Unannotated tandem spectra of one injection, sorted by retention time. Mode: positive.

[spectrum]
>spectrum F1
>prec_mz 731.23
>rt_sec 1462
671.498:100
712.648:80
711.660:80
713.761:44
687.809:34
702.445:24
686.805:23
670.745:23
643.680:21
699.586:21
698.208:20
672.932:19
669.621:19
656.269:18
547.298:17
701.833:14
599.555:13
683.879:13
695.630:13
684.714:12
685.537:12
587.580:11
673.669:11
655.456:11
657.598:10
364.170:10
658.526:10
481.212:10

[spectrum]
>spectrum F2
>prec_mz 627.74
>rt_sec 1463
609.582:100
608.565:72
485.527:31
569.542:30
345.180:25
583.606:23
610.716:23
599.438:22
595.511:21
582.634:18
581.510:17
594.435:16
528.557:14
598.529:13
580.615:12
567.409:11
590.591:11
555.505:10
515.397:9
501.290:9
584.582:9
618.045:9
566.592:9
524.439:9
539.536:8
564.474:8
343.120:8
309.178:8

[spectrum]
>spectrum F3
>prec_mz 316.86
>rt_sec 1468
299.119:100
271.960:35
298.313:32
134.970:22
273.048:21
282.877:18
277.132:18
284.137:15
192.037:14
167.173:12
307.868:12
239.160:11
256.998:10
237.194:9
285.322:9
299.872:8
259.205:7
253.105:7
227.083:7
229.225:6
150.187:6
242.954:5
228.080:5
257.825:5
261.226:5
154.965:5
251.150:4
187.063:4

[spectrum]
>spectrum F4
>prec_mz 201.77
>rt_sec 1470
184.005:100
169.017:14
185.083:12
183.112:10
108.016:7
144.148:5
156.938:5
170.142:4
157.812:4
154.975:3
158.966:2
172.958:2
181.791:2
181.190:2

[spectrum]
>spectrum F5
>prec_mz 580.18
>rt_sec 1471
261.131:100
342.247:48
534.285:42
330.053:40
455.147:23
561.526:14
562.613:13
217.143:12
533.574:7
536.368:5
553.368:5
439.233:5
535.439:4
537.385:4
205.127:4
563.715:4
547.664:4
548.620:4
405.056:3
489.929:3
507.188:3
349.245:3
491.427:2
438.250:2
532.768:2
331.349:2
451.297:2
422.062:2

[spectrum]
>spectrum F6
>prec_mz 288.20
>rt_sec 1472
242.990:100
269.281:94
244.200:81
254.925:80
175.197:37
157.144:36
274.187:36
229.101:35
197.189:34
241.953:33
241.104:33
183.953:32
260.095:32
153.903:31
231.059:29
158.122:23
246.896:21
270.163:21
209.118:20
205.094:19
283.051:18
271.088:18
164.192:18
272.218:17
173.209:16
261.017:16
215.134:15
199.223:13

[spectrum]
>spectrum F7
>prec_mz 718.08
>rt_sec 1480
699.610:100
659.445:63
698.650:57
700.607:52
657.602:50
435.400:41
658.462:35
434.460:34
656.927:29
672.554:28
673.445:26
419.375:23
309.294:22
686.578:20
308.151:18
347.279:18
687.641:18
576.021:18
461.381:17
671.497:17
702.673:17
433.685:17
444.255:16
694.438:16
535.366:15
695.779:15
489.211:15
629.609:14

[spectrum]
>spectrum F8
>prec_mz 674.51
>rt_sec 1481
391.223:100
390.197:83
389.220:57
656.583:44
655.590:38
305.215:37
657.467:32
615.436:29
658.358:26
614.600:24
392.278:24
308.307:20
629.416:18
612.036:17
630.242:17
645.367:15
616.509:14
628.305:14
613.493:13
641.365:13
631.394:12
491.503:12
643.407:12
306.320:10
627.477:10
642.425:9
532.738:8
654.770:8

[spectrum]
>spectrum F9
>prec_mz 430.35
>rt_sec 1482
402.190:100
403.193:22
326.250:15
412.075:7
358.092:5
305.177:4
340.220:3
311.361:3

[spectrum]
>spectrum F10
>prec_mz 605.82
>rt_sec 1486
305.291:100
323.139:86
588.479:59
589.318:57
546.842:47
545.194:41
574.343:41
270.704:40
587.551:39
547.602:34
569.830:33
559.869:32
544.444:32
586.478:30
332.011:29
561.459:27
546.135:23
493.071:23
448.386:23
463.762:22
531.742:21
517.503:18
221.139:17
514.605:15
572.768:15
560.764:15
573.676:15
437.429:15

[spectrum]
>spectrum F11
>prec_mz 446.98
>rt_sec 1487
305.114:100
397.113:40
429.352:37
389.312:26
411.134:24
428.507:23
430.239:20
415.310:20
305.964:15
387.331:15
398.080:15
164.021:14
414.145:14
419.251:14
418.230:11
427.245:11
401.409:11
359.335:9
357.250:8
333.211:8
368.226:7
375.286:7
403.272:7
344.251:7
400.263:7
388.323:7
331.332:6
411.913:6

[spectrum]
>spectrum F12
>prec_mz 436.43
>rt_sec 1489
294.348:100
302.755:18
304.008:4
417.688:3
418.409:2
419.263:2
356.990:2

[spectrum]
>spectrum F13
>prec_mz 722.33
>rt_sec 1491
704.983:100
659.054:57
533.043:46
439.311:23
703.928:19
709.342:18
660.133:15
615.235:15
655.420:12
613.175:11
478.979:11
414.084:11
708.619:8
412.216:8
702.957:8
534.010:8
632.214:8
643.410:7
331.055:7
601.751:7
480.529:7
700.375:6
440.439:6
687.008:6
465.491:6
400.432:5
662.460:5
596.384:5

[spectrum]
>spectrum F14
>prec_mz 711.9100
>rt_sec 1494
693.374:100
429.227:99
678.276:71
692.184:59
667.503:59
682.952:58
695.398:50
430.286:47
694.471:46
675.831:43
639.419:43
696.695:39
653.446:37
679.506:36
651.477:33
699.056:30
666.114:29
623.483:27
625.480:27
681.504:24
597.863:23
680.465:23
305.233:22
436.376:21
649.303:20
655.674:20
660.036:20
638.526:20

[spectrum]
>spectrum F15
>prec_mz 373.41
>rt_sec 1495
294.086:100
354.325:58
355.402:50
345.322:32
344.282:23
327.204:21
313.326:20
303.336:16
217.243:16
340.291:13
326.354:12
365.396:12
309.273:11
298.121:9
253.247:9
245.035:9
287.236:8
363.298:7
323.360:7
336.319:7
357.370:7
260.242:7
329.076:7
255.296:7
269.123:6
347.119:6
235.278:6
299.048:6

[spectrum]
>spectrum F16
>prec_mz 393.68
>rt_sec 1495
375.342:100
376.358:82
302.251:78
290.304:62
335.412:60
336.260:39
333.266:34
374.322:33
362.307:29
349.398:29
361.217:27
252.266:26
303.236:24
363.237:24
337.112:22
348.264:21
291.251:21
321.273:21
350.307:19
347.255:17
235.282:14
281.296:13
275.307:12
332.193:12
328.409:11
250.315:10
122.859:10
266.331:10

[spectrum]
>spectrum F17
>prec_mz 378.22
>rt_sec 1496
359.247:100
319.304:57
331.165:50
360.353:33
333.261:27
315.359:24
317.173:22
345.306:22
349.263:20
332.236:19
361.256:16
298.988:15
289.241:13
305.238:12
179.024:12
307.127:11
335.289:11
347.423:11
237.249:10
350.381:10
304.325:10
294.295:10
277.152:10
303.316:9
316.272:8
195.104:8
334.301:7
293.160:7

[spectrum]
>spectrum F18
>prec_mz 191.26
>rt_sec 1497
173.114:100
173.991:59
177.083:19
149.046:17
62.961:14
150.096:11
176.126:10
120.146:10
135.068:9
165.178:6
178.094:6
148.192:5
164.104:5
154.081:4
137.168:4
158.063:3
95.123:2
143.989:2
133.914:2

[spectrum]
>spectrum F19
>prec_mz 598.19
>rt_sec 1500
580.117:100
534.026:45
435.175:32
408.138:27
579.465:20
552.350:10
565.446:10
409.288:9
436.234:9
551.311:9
277.110:7
581.765:7
346.110:7
278.281:6
347.069:5
569.470:5
537.195:5
472.270:4
578.849:4
533.408:4
554.347:4
560.836:4
453.277:4
490.212:4
510.371:3
451.199:3
509.404:3
358.246:3

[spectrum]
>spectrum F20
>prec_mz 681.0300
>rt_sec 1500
652.295:100
653.290:32
576.248:13
662.276:13
663.426:11
647.269:8
654.414:7
430.334:7
608.102:6
305.216:6
539.406:6
648.275:5
577.352:5
624.352:5
591.367:5
386.184:4
555.356:4
590.240:4
661.523:4
635.343:4
644.724:4
429.417:3
649.233:3
634.022:3
398.196:3
399.179:3
397.106:3
538.351:3

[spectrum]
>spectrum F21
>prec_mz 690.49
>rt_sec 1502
673.587:100
672.512:91
631.411:79
671.514:73
643.440:69
283.335:57
677.408:48
599.060:44
551.635:39
365.334:36
644.630:35
527.355:34
658.525:33
449.407:32
645.763:31
407.655:30
483.075:29
648.937:29
613.233:29
401.344:28
389.407:28
549.864:28
664.527:28
503.725:28
632.694:27
674.505:26
657.849:26
440.952:25

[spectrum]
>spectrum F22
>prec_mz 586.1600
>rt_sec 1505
567.417:100
568.422:47
303.274:35
569.483:35
527.378:34
541.377:33
525.433:28
539.297:24
557.348:17
540.285:17
523.510:16
494.898:16
443.960:16
558.318:15
576.311:15
304.269:15
559.310:14
445.106:13
554.397:13
542.431:13
407.329:13
555.570:12
553.355:12
497.362:12
543.399:11
403.231:11
513.399:11
512.182:11

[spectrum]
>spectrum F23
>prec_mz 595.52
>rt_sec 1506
576.551:100
577.499:38
548.514:22
551.398:20
509.296:18
536.500:17
550.533:14
535.475:13
549.683:13
520.027:12
469.402:11
534.629:10
522.460:9
567.385:9
533.594:9
478.349:9
435.421:9
537.421:9
483.267:8
492.411:8
497.448:8
578.253:8
562.472:8
420.352:7
476.951:6
532.425:6
324.816:5
447.447:5

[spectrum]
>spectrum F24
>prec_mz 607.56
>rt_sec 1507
588.558:100
551.330:56
589.537:41
563.424:22
560.463:22
495.346:21
548.490:15
449.221:14
547.350:13
574.461:13
321.070:10
562.486:10
561.407:9
324.349:8
532.320:8
546.362:8
294.286:8
545.523:8
544.782:8
559.595:7
590.539:7
335.294:6
517.781:6
379.332:6
505.982:6
535.392:5
576.400:5
437.529:5

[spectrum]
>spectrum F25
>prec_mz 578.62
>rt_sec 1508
296.271:100
519.257:69
560.409:55
559.500:32
518.175:31
561.412:30
305.170:23
520.242:21
546.339:20
307.322:19
306.215:19
295.285:19
533.371:18
547.519:16
505.401:15
321.034:15
545.310:15
544.518:13
568.141:13
395.245:12
489.455:12
488.425:11
521.382:11
534.134:11
437.108:10
535.271:10
294.352:10
447.231:10

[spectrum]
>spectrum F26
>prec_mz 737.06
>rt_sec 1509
719.444:100
677.974:66
718.655:65
717.894:64
711.396:46
476.149:45
440.487:42
453.828:39
700.523:38
640.283:36
283.321:36
471.863:33
679.269:30
344.266:29
703.297:29
628.578:29
422.890:28
704.534:28
664.305:27
469.242:25
705.238:24
692.541:23
651.678:23
720.400:23
616.846:22
427.318:22
654.695:21
658.082:21

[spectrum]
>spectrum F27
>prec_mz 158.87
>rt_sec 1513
130.026:100
81.986:20
89.114:19
131.012:10
53.998:8
102.962:2
80.986:2
90.920:2
79.871:2

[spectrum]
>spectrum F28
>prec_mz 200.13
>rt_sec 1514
157.067:100
171.095:78
172.180:66
167.068:65
173.084:57
107.854:52
186.234:43
183.122:39
169.041:34
108.912:19
81.992:17
122.851:16
184.117:15
157.994:11
132.906:8
191.120:7
131.111:7
159.160:6
139.165:5
182.141:5

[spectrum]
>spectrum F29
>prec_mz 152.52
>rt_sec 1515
124.076:100
137.995:62
96.081:49
140.914:45
107.109:36
109.084:34
111.145:29
110.077:27
122.978:20
119.131:19
107.938:13
95.058:8
135.072:8
104.917:7
136.990:6
71.084:5
81.051:4

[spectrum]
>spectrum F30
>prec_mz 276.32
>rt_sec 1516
247.149:100
248.126:80
230.956:66
249.198:65
245.274:63
201.091:57
243.148:50
202.944:38
257.045:38
233.043:36
219.195:35
175.136:32
192.200:32
242.135:28
267.042:27
230.146:27
189.224:26
229.153:24
216.773:23
205.028:19
214.214:19
196.991:17
179.175:15
213.217:15
93.037:13
199.152:13
259.118:10
159.128:10

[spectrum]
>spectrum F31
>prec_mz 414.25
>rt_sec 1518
301.159:100
294.324:60
302.238:20
397.180:16
295.213:16
395.283:13
189.079:11
171.045:10
303.104:8
367.142:7
323.059:6
381.219:6
365.281:5
273.311:5
386.214:5
325.170:4
368.227:3
353.313:3
369.281:3
243.058:3
190.112:2
370.140:2
385.213:2
311.270:2
341.146:2
335.314:2
309.054:2

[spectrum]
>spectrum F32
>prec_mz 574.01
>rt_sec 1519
555.449:100
515.393:72
556.592:56
516.508:29
541.265:27
527.349:24
528.485:22
546.511:21
487.433:20
529.541:19
545.423:15
305.205:15
537.681:13
543.385:13
485.789:13
513.454:12
389.277:12
448.514:12
557.549:11
526.579:11
501.325:10
319.353:10
530.510:10
459.547:10
373.232:10
446.885:10
499.794:10
511.437:9

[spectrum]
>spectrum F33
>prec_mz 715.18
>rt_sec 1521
308.205:100
432.322:41
433.325:40
430.229:27
549.010:23
389.376:22
697.428:22
669.190:20
695.566:20
431.403:19
658.471:19
683.025:18
657.611:18
494.041:17
683.896:17
677.352:17
585.635:17
592.182:16
528.252:16
602.266:16
665.804:15
713.622:15
668.209:15
673.930:15
311.259:14
459.669:14
572.242:13
655.532:13

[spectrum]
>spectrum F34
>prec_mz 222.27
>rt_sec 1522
192.156:100
195.214:92
193.079:61
165.077:43
205.133:38
207.947:32
202.103:31
163.055:28
161.012:25
191.161:21
98.064:20
151.162:18
155.136:16
186.159:16
206.915:16
156.044:13
154.079:13
204.024:12
175.176:10
151.997:10
149.981:10
101.140:9
187.177:8
179.099:8
203.111:7
190.013:6
157.084:6
78.992:6

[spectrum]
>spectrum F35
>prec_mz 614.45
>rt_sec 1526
595.466:100
581.443:40
597.527:40
585.427:36
596.525:35
569.453:29
567.369:23
555.364:22
583.291:22
331.232:21
541.374:19
586.309:16
571.473:15
557.590:15
553.443:14
582.513:14
604.344:14
570.389:13
451.306:12
527.521:12
525.358:12
509.425:11
556.592:11
523.021:11
513.338:10
515.480:10
538.884:9
542.419:9

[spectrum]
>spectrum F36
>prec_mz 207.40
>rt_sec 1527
140.077:100
178.989:93
151.111:24
179.995:16
147.007:10
164.140:10
111.993:8
190.088:6
135.068:4
141.126:4
147.961:4
165.016:3
182.074:3
163.147:3
193.177:3
106.952:2
189.168:2
109.048:2
123.065:2
200.123:2

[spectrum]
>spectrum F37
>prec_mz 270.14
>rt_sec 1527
192.174:100
211.166:94
251.212:77
237.106:68
201.033:48
252.261:45
240.278:34
240.949:27
223.849:26
209.088:22
238.210:20
197.150:16
181.208:16
158.154:15
207.137:14
134.976:13
217.203:12
219.065:12
223.102:12
169.086:11
183.976:11
195.019:10
253.286:9
131.877:9
246.279:9
109.006:9
255.148:8
242.020:8

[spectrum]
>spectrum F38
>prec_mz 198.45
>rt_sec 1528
184.144:100
169.128:86
154.071:85
180.062:41
181.120:37
155.036:36
157.037:33
146.081:30
177.015:29
192.861:27
186.147:27
175.921:26
170.099:22
184.986:21
171.039:20
162.897:18
147.013:17
148.058:17
152.108:16
139.026:16
159.898:16
167.138:16
141.103:15
165.044:14
158.814:13
174.930:12
163.801:11
68.985:11

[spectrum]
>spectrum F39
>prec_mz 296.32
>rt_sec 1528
281.198:100
243.014:98
237.121:79
278.212:75
216.755:71
277.149:55
263.202:46
225.210:45
250.045:28
251.088:24
251.882:21
207.154:20
264.062:20
233.286:19
268.221:18
279.138:18
243.729:16
259.204:16
224.265:15
289.864:14
249.149:14
225.890:13
237.961:11
267.116:9
236.184:9
181.188:9
191.091:9
221.016:8

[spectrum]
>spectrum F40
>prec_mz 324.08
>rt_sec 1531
305.255:100
277.116:95
294.284:70
253.171:65
291.330:45
245.271:39
265.265:25
279.346:23
249.217:20
292.341:20
264.330:19
263.205:19
295.146:18
296.256:17
254.161:14
307.375:14
278.195:14
239.062:13
235.065:13
219.061:12
275.080:12
261.307:11
217.098:11
313.960:10
207.259:9
167.057:8
315.345:8
166.127:7

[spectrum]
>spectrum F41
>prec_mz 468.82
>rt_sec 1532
451.404:100
449.493:36
437.427:34
329.273:25
435.359:24
423.437:18
439.485:12
411.410:12
381.210:11
425.445:10
409.430:10
408.476:9
283.167:9
396.447:9
379.349:9
421.293:9
353.162:8
432.695:8
407.369:8
440.924:7
393.297:7
422.671:7
327.251:7
339.291:7
342.656:6
424.354:6
433.525:6
344.290:6

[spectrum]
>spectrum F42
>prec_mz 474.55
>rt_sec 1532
456.358:100
457.374:75
455.441:68
429.369:23
417.431:23
415.402:21
445.390:19
413.401:18
385.337:15
442.214:15
333.352:13
348.260:13
441.302:12
428.219:12
361.239:11
305.319:10
387.332:10
403.403:9
410.783:9
430.281:9
443.325:9
359.387:9
370.323:8
395.694:8
446.424:8
435.324:8
431.378:8
279.097:7

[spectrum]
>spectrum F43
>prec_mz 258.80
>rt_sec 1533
231.097:100
226.911:88
230.232:68
241.174:59
215.231:54
214.156:53
222.012:38
216.153:35
187.022:34
213.239:29
177.225:29
197.091:24
211.207:24
242.109:22
181.094:20
219.160:20
212.154:20
238.211:15
222.874:15
83.935:13
184.133:12
226.187:12
245.210:12
243.093:11
162.039:11
134.114:10
201.038:10
210.186:9

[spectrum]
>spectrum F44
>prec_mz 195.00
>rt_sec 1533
165.991:100
177.164:79
183.077:76
150.076:39
89.074:34
167.153:33
151.007:33
176.080:22
136.038:22
135.165:21
116.094:17
163.019:15
153.045:12
158.850:12
178.015:12
151.986:12
159.822:11
136.819:11
154.137:10
184.034:8
123.149:7
185.056:7
97.944:5
168.069:5
109.140:5
133.855:4
181.128:4
190.239:3

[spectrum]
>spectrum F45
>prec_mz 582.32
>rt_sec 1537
261.088:100
535.289:76
262.059:66
456.213:63
331.151:58
343.246:44
342.239:44
564.394:37
330.191:34
553.266:31
536.326:28
563.438:25
565.310:22
457.166:21
549.371:21
469.347:15
551.448:15
523.416:14
217.054:13
263.110:11
554.339:11
210.181:11
547.191:11
545.359:11
555.372:11
537.441:10
455.150:9
303.241:9

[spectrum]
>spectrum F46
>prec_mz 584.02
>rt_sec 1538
565.844:100
552.725:53
555.198:46
566.646:45
525.542:43
521.606:42
493.183:41
383.040:39
540.689:34
299.860:29
548.349:28
527.080:28
567.504:24
499.542:23
553.553:22
455.224:22
345.144:21
302.286:20
402.145:20
564.865:19
523.573:19
557.557:18
269.192:18
538.218:17
473.222:15
509.856:15
437.458:15
485.142:14

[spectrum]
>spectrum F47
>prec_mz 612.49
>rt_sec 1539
330.175:100
305.251:36
430.079:18
356.158:12
595.053:8
357.057:7
593.879:6
579.551:5
281.209:4
355.037:4
358.032:3
509.221:3
600.667:3
309.374:3
580.494:3
523.237:3
527.569:3
399.124:2
491.065:2
268.203:2
541.269:2
500.425:2
205.150:2
539.432:2
585.042:2

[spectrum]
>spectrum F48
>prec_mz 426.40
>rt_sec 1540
408.074:100
362.089:27
409.062:17
378.194:15
380.127:14
376.132:12
334.155:5
379.183:4
363.114:4
377.348:3
348.152:3
332.172:3
381.167:2

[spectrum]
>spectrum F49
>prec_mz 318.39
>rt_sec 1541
239.014:100
247.982:61
280.230:29
300.268:28
245.073:24
286.754:23
272.071:21
299.153:21
290.326:19
301.215:19
296.027:18
227.924:17
248.923:16
199.228:16
237.267:16
291.337:14
205.100:14
259.160:13
273.007:12
263.314:12
225.158:8
277.159:8
242.930:7
200.175:7
191.040:6
235.142:5
284.036:5
122.945:3

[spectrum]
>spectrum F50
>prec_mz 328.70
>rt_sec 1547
282.234:100
311.296:79
268.296:63
310.302:58
286.850:34
230.121:33
296.018:32
301.097:29
284.168:27
296.963:27
283.169:21
216.021:21
251.179:20
285.161:20
290.349:20
153.128:18
315.295:18
261.276:18
247.023:16
199.171:15
203.163:14
188.108:14
131.013:14
198.209:13
248.900:13
253.234:12
234.157:12
260.020:12

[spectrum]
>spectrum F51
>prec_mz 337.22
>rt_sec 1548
308.253:100
319.294:99
279.322:68
246.966:49
290.318:39
305.317:39
291.264:36
211.199:36
322.086:34
223.217:33
278.227:29
275.188:22
307.151:19
265.250:19
165.062:18
292.327:18
277.224:17
309.204:17
183.162:17
280.314:14
237.159:13
283.199:12
248.244:12
328.679:11
301.168:11
249.208:10
288.716:10
251.123:10

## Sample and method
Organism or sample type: Mus musculus
Acquired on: LTQ FT
This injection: material: motor pool tissue section
Title: mouse embryo tissue section nanoDESI data dependent collection
Accession: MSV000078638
